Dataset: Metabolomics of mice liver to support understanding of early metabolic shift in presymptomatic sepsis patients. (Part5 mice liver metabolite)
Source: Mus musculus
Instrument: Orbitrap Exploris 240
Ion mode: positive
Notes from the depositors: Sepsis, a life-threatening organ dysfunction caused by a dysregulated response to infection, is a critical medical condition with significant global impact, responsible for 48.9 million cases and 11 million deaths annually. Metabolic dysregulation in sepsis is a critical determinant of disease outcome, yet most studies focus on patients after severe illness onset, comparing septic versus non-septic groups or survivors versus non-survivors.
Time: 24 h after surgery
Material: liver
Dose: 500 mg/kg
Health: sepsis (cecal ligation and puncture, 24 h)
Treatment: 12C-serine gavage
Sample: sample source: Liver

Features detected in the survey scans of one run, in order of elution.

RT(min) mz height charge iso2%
1.22 163.060 4.7e5 - -
1.22 106.086 2.6e5 - -
1.22 407.076 2.5e5 - -
1.22 140.143 2.2e5 - -
1.22 154.134 2.1e5 - -
1.22 127.039 1.8e5 - -
1.22 164.109 1.7e5 - -
1.22 135.081 1.5e5 - -
1.22 97.028 1.2e5 - -
1.22 247.985 1.2e5 - -
1.22 247.059 9.4e4 - -
1.22 415.053 5.8e4 - -
1.23 280.995 5.4e5 - -
1.23 245.023 1.9e5 - -
1.23 229.049 1.8e5 - -
1.23 162.076 1.7e5 - -
1.23 409.112 1.4e5 - -
1.23 86.060 1.0e5 - -
1.23 382.043 9.2e4 - -
1.23 282.996 6.4e4 - -
1.23 355.032 5.9e4 - -
1.24 160.097 3.0e5 - -
1.25 175.058 1.6e5 - -
1.25 505.830 9.8e4 - -
1.25 162.112 9.7e4 - -
1.27 90.091 1.1e5 - -
1.27 75.969 5.8e4 - -
1.28 73.969 3.6e5 - -
1.28 237.181 2.2e5 - -
1.28 164.948 6.6e4 - -
1.29 89.964 5.3e5 - -
1.29 156.042 1.7e5 - -
1.29 140.068 1.2e5 - -
1.29 72.937 7.8e4 - -
1.29 99.044 6.5e4 - -
1.30 159.076 3.0e5 - -
1.30 176.103 2.7e5 - -
1.30 134.118 1.0e5 - -
1.30 113.071 5.6e4 - -
1.31 166.053 2.6e5 - -
1.31 233.063 1.7e5 - -
1.31 210.097 1.5e5 - -
1.31 228.108 8.9e4 - -
1.31 249.037 8.4e4 - -
1.31 282.883 6.2e4 - -
1.31 252.897 6.0e4 - -
1.32 168.087 6.3e5 - -
1.32 189.016 1.7e5 - -
1.32 146.081 1.4e5 - -
1.32 132.066 9.1e4 - -
1.32 250.985 7.0e4 - -
1.32 164.128 5.7e4 - -
1.33 186.076 5.9e5 - -
1.33 260.053 3.9e5 - -
1.33 222.097 3.9e5 - -
1.33 84.044 3.3e5 - -
1.33 150.076 2.5e5 - -
1.33 168.066 2.4e5 - -
1.33 133.050 2.0e5 - -
1.33 73.028 6.0e4 - -
1.34 138.055 2.6e5 - -
1.34 176.092 1.0e5 - -
1.34 322.879 5.5e4 - -
1.34 136.953 5.4e4 - -
1.36 89.964 5.8e5 - -
1.36 100.112 5.5e4 - -
1.37 181.033 3.5e5 - -
1.37 159.051 2.8e5 - -
1.37 115.037 2.1e5 - -
1.37 144.102 1.3e5 - -
1.38 114.055 4.1e5 - -
1.38 158.962 9.2e4 - -
1.39 111.148 6.1e5 - -
1.39 341.330 5.8e5 - -
1.39 85.028 4.6e5 - -
1.39 73.969 3.9e5 - -
1.39 68.130 2.0e5 - -
1.39 66.115 1.3e5 - -
1.39 68.129 1.2e5 - -
1.40 188.176 5.5e5 - -
1.40 163.110 5.1e5 - -
1.40 119.959 2.2e5 - -
1.40 118.943 1.9e5 - -
1.40 159.946 1.2e5 - -
1.40 140.071 1.0e5 - -
1.40 129.066 9.9e4 - -
1.40 145.954 7.2e4 - -
1.40 314.314 5.4e4 - -
1.41 121.954 8.4e4 - -
1.43 138.054 1.7e5 - -
1.43 257.247 1.5e5 - -
1.43 462.825 1.3e5 - -
1.44 76.076 2.2e5 - -
1.44 313.310 2.0e5 - -
1.44 114.066 6.5e4 - -
1.45 197.092 6.0e4 - -
1.46 252.144 9.0e4 - -
1.46 161.092 6.3e4 - -
1.47 337.161 4.0e5 - -
1.47 162.076 3.3e5 - -
1.47 215.995 2.7e5 - -
1.47 222.097 2.5e5 - -
1.47 98.060 6.3e4 - -
1.47 333.931 5.9e4 - -
1.48 73.969 3.2e5 - -
1.49 189.135 4.1e5 - -
1.49 120.066 8.6e4 - -
1.51 168.066 6.0e5 1 -
1.51 173.042 5.0e5 - -
1.51 168.087 2.3e5 - -
1.51 144.066 2.2e5 - -
1.51 260.053 2.0e5 - -
1.51 150.076 1.3e5 - -
1.51 133.050 6.7e4 - -
1.51 115.087 5.4e4 - -
1.52 69.045 5.6e5 - -
1.52 176.128 3.3e5 - -
1.52 360.150 7.0e4 - -
1.53 177.956 1.8e5 - -
1.53 192.123 1.0e5 - -
1.54 162.956 5.5e5 - -
1.54 133.074 3.8e5 - -
1.54 163.940 2.4e5 - -
1.54 119.090 2.1e5 - -
1.54 115.070 1.8e5 - -
1.54 134.961 1.7e5 - -
1.54 134.081 1.7e5 - -
1.54 147.076 1.0e5 - -
1.54 175.988 7.9e4 - -
1.54 146.937 7.9e4 - -
1.54 252.897 7.6e4 - -
1.54 164.948 7.1e4 - -
1.54 309.870 5.7e4 - -
1.55 146.118 6.8e5 - -
1.55 144.102 5.4e5 - -
1.55 100.076 3.7e5 - -
1.55 87.044 3.2e5 - -
1.55 188.128 1.9e5 - -
1.55 172.992 1.8e5 - -
1.55 246.181 1.5e5 - -
1.55 111.055 1.5e5 - -
1.55 127.050 1.4e5 - -
1.55 143.082 1.2e5 - -
1.55 90.971 1.2e5 - -
1.55 162.076 1.2e5 - -
1.55 72.961 1.1e5 - -
1.55 191.103 1.0e5 - -
1.55 158.081 6.5e4 - -
1.55 220.118 6.4e4 - -
1.55 181.951 6.2e4 - -
1.55 113.071 6.0e4 - -
1.57 74.096 2.7e5 - -
1.57 210.061 9.2e4 - -
1.57 190.107 6.9e4 - -
1.58 260.197 6.3e4 - -
1.59 178.072 6.4e4 - -
1.60 292.018 2.4e5 1 39
1.60 523.104 6.5e4 - -
1.61 132.102 2.5e5 - -
1.61 521.106 1.1e5 - -
1.61 252.078 6.7e4 - -
1.61 302.026 5.7e4 - -
1.63 171.076 3.8e5 1 -
1.64 116.107 1.9e5 - -
1.64 161.092 1.1e5 - -
1.65 175.108 1.2e5 - -
1.68 203.223 6.3e4 - -
1.69 89.964 6.7e5 1 -
1.71 131.118 9.3e4 - -
1.73 80.049 5.5e5 - -
1.73 95.060 2.7e5 - -
1.73 189.123 7.5e4 - -
1.73 248.113 6.6e4 - -
1.74 190.144 2.5e5 1 -
1.75 302.067 9.4e4 - -
1.75 480.836 5.9e4 - -
1.76 69.045 4.4e5 - -
1.76 204.147 8.9e4 - -
1.76 281.107 7.3e4 - -
1.78 187.108 1.2e5 - -
1.78 171.076 8.1e4 - -
1.78 400.800 7.1e4 1 -
1.79 89.964 6.0e5 - -
1.79 462.825 1.4e5 1 16
1.82 335.947 5.3e4 - -
1.84 176.164 2.3e5 - -
1.84 101.060 2.0e5 - -
1.84 218.011 1.9e5 - -
1.84 116.107 7.8e4 - -
1.86 418.157 3.0e5 - -
1.86 212.103 1.1e5 - -
1.86 177.087 8.3e4 - -
1.87 122.071 4.7e5 - -
1.87 74.096 3.1e5 - -
1.87 144.048 1.8e5 - -
1.87 119.959 1.3e5 - -
1.87 172.097 5.3e4 - -
1.88 173.165 9.6e4 - -
1.88 484.828 9.3e4 - -
1.88 431.818 8.4e4 1 15
